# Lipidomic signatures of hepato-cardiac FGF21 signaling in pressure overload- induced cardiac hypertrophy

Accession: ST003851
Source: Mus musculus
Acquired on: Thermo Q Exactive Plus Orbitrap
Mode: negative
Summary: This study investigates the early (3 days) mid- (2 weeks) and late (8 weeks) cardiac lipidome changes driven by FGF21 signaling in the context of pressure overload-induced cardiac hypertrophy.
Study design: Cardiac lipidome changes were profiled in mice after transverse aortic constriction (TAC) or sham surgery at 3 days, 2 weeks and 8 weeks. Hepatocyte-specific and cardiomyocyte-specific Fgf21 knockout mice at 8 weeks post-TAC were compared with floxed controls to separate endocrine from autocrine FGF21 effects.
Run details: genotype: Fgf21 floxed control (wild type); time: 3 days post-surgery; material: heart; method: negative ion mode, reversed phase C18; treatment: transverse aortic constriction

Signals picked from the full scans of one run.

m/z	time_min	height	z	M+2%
682.3402	1.79	2.9e5	1	-
186.9978	1.79	8.9e4	-	-
455.0143	1.79	7.2e4	-	-
561.0373	1.79	6.7e4	-	-
295.0014	1.79	6.5e4	-	-
508.3307	1.80	1.6e5	-	-
636.3501	1.80	1.4e5	-	-
273.0169	1.80	1.2e5	-	-
819.2171	1.80	1.1e5	-	-
433.0119	1.80	1.0e5	-	-
417.0173	1.80	8.9e4	-	-
501.0362	1.80	7.5e4	-	-
283.2645	1.81	1.3e5	-	-
171.0064	1.81	7.3e4	-	-
245.0041	1.81	7.1e4	-	-
369.0361	1.81	7.0e4	-	-
313.8631	1.81	6.7e4	-	-
820.2147	1.82	1.1e5	-	-
212.9971	1.82	8.1e4	-	-
472.3646	1.83	1.6e5	-	-
332.9984	1.85	8.2e4	-	-
212.9972	1.85	7.3e4	-	-
481.0129	1.85	6.5e4	-	-
498.3808	1.86	1.2e5	-	-
405.0173	1.86	9.1e4	-	-
301.9559	1.86	8.1e4	-	-
183.8551	1.86	6.9e4	-	-
456.1615	1.87	2.9e5	1	-
230.9882	1.87	8.8e4	-	-
276.9916	1.87	8.3e4	-	-
395.0154	1.87	7.4e4	-	-
283.7817	1.87	7.0e4	-	-
301.0119	1.87	6.7e4	-	-
564.3313	1.89	8.9e4	-	-
472.1563	1.89	8.3e4	-	-
309.2805	1.89	7.8e4	-	-
401.8813	1.90	2.4e5	1	-
219.8323	1.90	1.3e5	-	-
570.1389	1.91	1.5e5	-	-
583.2571	1.91	6.9e4	-	-
480.3008	1.92	2.1e5	-	-
200.8507	1.93	1.4e5	-	-
277.8749	1.93	8.1e4	-	-
197.8558	1.93	7.5e4	-	-
212.9972	1.95	7.5e4	-	-
223.0194	1.96	6.6e4	-	-
373.0110	1.97	1.3e5	-	-
291.0075	1.97	1.1e5	-	-
387.0267	1.97	1.0e5	-	-
469.0298	1.97	9.5e4	-	-
319.0026	1.97	7.9e4	-	-
245.0038	1.97	7.8e4	-	-
529.0308	1.97	7.4e4	-	-
497.0246	1.97	7.1e4	-	-
397.0310	1.97	6.9e4	-	-
162.9976	1.98	1.0e5	-	-
341.0044	1.98	1.0e5	-	-
383.0155	1.98	9.0e4	-	-
519.0268	1.98	7.3e4	-	-
160.9727	1.99	1.6e5	-	-
305.0233	1.99	8.3e4	-	-
365.0247	1.99	8.1e4	-	-
363.0095	1.99	6.4e4	-	-
156.9798	2.00	2.5e5	-	-
667.5333	2.00	2.0e5	1	-
486.1932	2.00	1.8e5	1	-
503.1555	2.00	9.0e4	-	-
500.1563	2.00	7.8e4	-	-
597.0190	2.00	7.3e4	-	-
501.1545	2.00	7.2e4	-	-
412.1928	2.00	6.9e4	-	-
341.8580	2.01	2.7e5	-	-
241.0103	2.01	1.5e5	-	-
529.1209	2.01	1.0e5	-	-
437.0235	2.01	8.2e4	-	-
429.1955	2.02	2.0e5	-	-
212.9972	2.02	1.0e5	-	-
230.9881	2.02	8.7e4	-	-
333.0188	2.02	8.3e4	-	-
249.0155	2.02	6.5e4	-	-
323.0140	2.03	1.2e5	-	-
415.0216	2.03	9.4e4	-	-
419.0329	2.03	8.0e4	-	-
271.0013	2.03	7.8e4	-	-
308.9981	2.03	7.6e4	-	-
601.0311	2.03	6.9e4	-	-
551.0336	2.03	6.8e4	-	-
547.0218	2.03	6.6e4	-	-
478.3907	2.04	7.8e4	-	-
277.0108	2.04	6.4e4	-	-
403.1588	2.05	3.1e5	1	-
465.0182	2.05	8.9e4	-	-
487.0208	2.05	8.8e4	-	-
245.0043	2.05	8.1e4	-	-
527.0349	2.05	6.9e4	-	-
185.0021	2.05	6.6e4	-	-
515.0153	2.05	6.4e4	-	-
303.2334	2.06	1.0e5	-	-
337.0300	2.06	9.5e4	-	-
154.9913	2.06	8.4e4	-	-
451.0393	2.06	6.6e4	-	-
545.0256	2.06	6.4e4	-	-
355.0203	2.07	1.3e5	-	-
212.9973	2.08	7.5e4	-	-
432.1615	2.10	1.0e5	-	-
429.1744	2.15	1.0e5	-	-
401.8813	2.17	1.6e5	1	-
554.3832	2.18	9.5e4	1	-
229.8612	2.19	8.2e4	-	-
158.8919	2.20	6.6e4	-	-
283.7818	2.23	6.6e4	-	-
408.1615	2.24	1.6e5	-	-
256.9553	2.30	7.1e4	-	-
300.7845	2.51	9.2e4	-	-
197.8558	2.52	8.3e4	-	-
158.9770	2.53	6.7e4	-	-
200.8509	2.56	1.9e5	-	-
287.9039	2.63	1.6e5	-	-
234.8196	2.63	1.2e5	-	-
219.8323	2.68	1.0e5	-	-
417.8764	2.68	8.0e4	-	-
622.4097	2.68	7.0e4	1	-
277.8749	2.68	6.5e4	-	-
215.8453	2.68	2.4e5	-	-
299.7767	2.73	6.7e4	-	-
204.9396	2.84	1.0e5	-	-
498.1390	2.84	8.4e4	-	-
164.8943	2.85	6.4e4	-	-
384.1618	2.86	2.6e5	-	-
400.1563	2.87	8.0e4	-	-
323.0138	2.90	1.1e5	-	-
377.0251	2.90	7.0e4	-	-
241.0103	2.91	1.5e5	-	-
355.0203	2.91	1.4e5	-	-
273.0170	2.91	1.2e5	-	-
186.9978	2.91	8.8e4	-	-
387.0269	2.91	8.8e4	-	-
154.9914	2.91	7.7e4	-	-
529.0307	2.91	7.4e4	-	-
245.0042	2.91	7.3e4	-	-
483.0088	2.91	7.3e4	-	-
403.0216	2.91	6.6e4	-	-
597.0189	2.91	6.4e4	-	-
423.0082	2.92	9.2e4	-	-
427.0212	2.92	8.1e4	-	-
519.0269	2.92	8.0e4	-	-
625.0499	2.92	7.2e4	-	-
269.0055	2.92	6.7e4	-	-
199.8638	2.93	1.6e5	-	-
161.9124	2.95	2.6e5	-	-
260.8990	2.95	2.3e5	-	-
531.1870	2.95	1.3e5	-	-
220.8868	2.95	1.2e5	-	-
487.0207	2.95	8.1e4	-	-
222.8839	2.95	7.8e4	-	-
565.7147	2.95	7.8e4	-	-
501.0364	2.95	6.3e4	-	-
339.2006	2.96	2.5e5	1	-
343.8535	2.96	2.0e5	-	-
152.9957	2.96	1.2e5	-	-
451.3259	2.96	1.0e5	-	-
447.0278	2.96	8.9e4	-	-
337.0299	2.96	8.4e4	-	-
825.0737	2.96	7.6e4	1	-
780.5224	2.97	1.9e5	1	-
403.3070	2.97	1.9e5	-	-
490.7863	2.97	1.6e5	-	-
491.7838	2.97	1.4e5	1	-
297.1532	2.97	1.4e5	-	-
314.8610	2.97	1.4e5	-	-
243.9529	2.97	1.1e5	-	-
757.0851	2.97	1.1e5	-	-
298.8657	2.97	9.9e4	-	-
379.1801	2.97	9.8e4	-	-
340.9407	2.97	9.1e4	-	-
845.4927	2.97	8.9e4	-	-
489.7887	2.97	8.4e4	-	-
419.0330	2.97	7.9e4	-	-
331.8294	2.97	7.6e4	-	-
611.0342	2.97	7.2e4	-	-
503.1917	2.97	7.0e4	-	-
248.9992	2.97	6.9e4	-	-
907.0115	2.97	6.8e4	-	-
311.1635	2.97	6.7e4	-	-
514.2244	2.98	2.6e5	1	-
841.4902	2.98	1.5e5	1	110
722.5999	2.98	1.5e5	-	-
340.8602	2.98	1.3e5	-	-
840.4907	2.98	9.5e4	-	-
529.1853	2.98	9.4e4	-	-
837.4912	2.98	9.2e4	-	-
313.8631	2.98	8.8e4	-	-
519.1865	2.98	7.8e4	-	-
383.1904	2.98	7.5e4	-	-
579.0281	2.98	7.4e4	-	-
479.0339	2.98	6.6e4	-	-
367.0204	2.98	6.6e4	-	-
334.8242	2.98	6.5e4	-	-
332.8273	3.00	1.8e5	-	-
528.1872	3.00	1.0e5	-	-
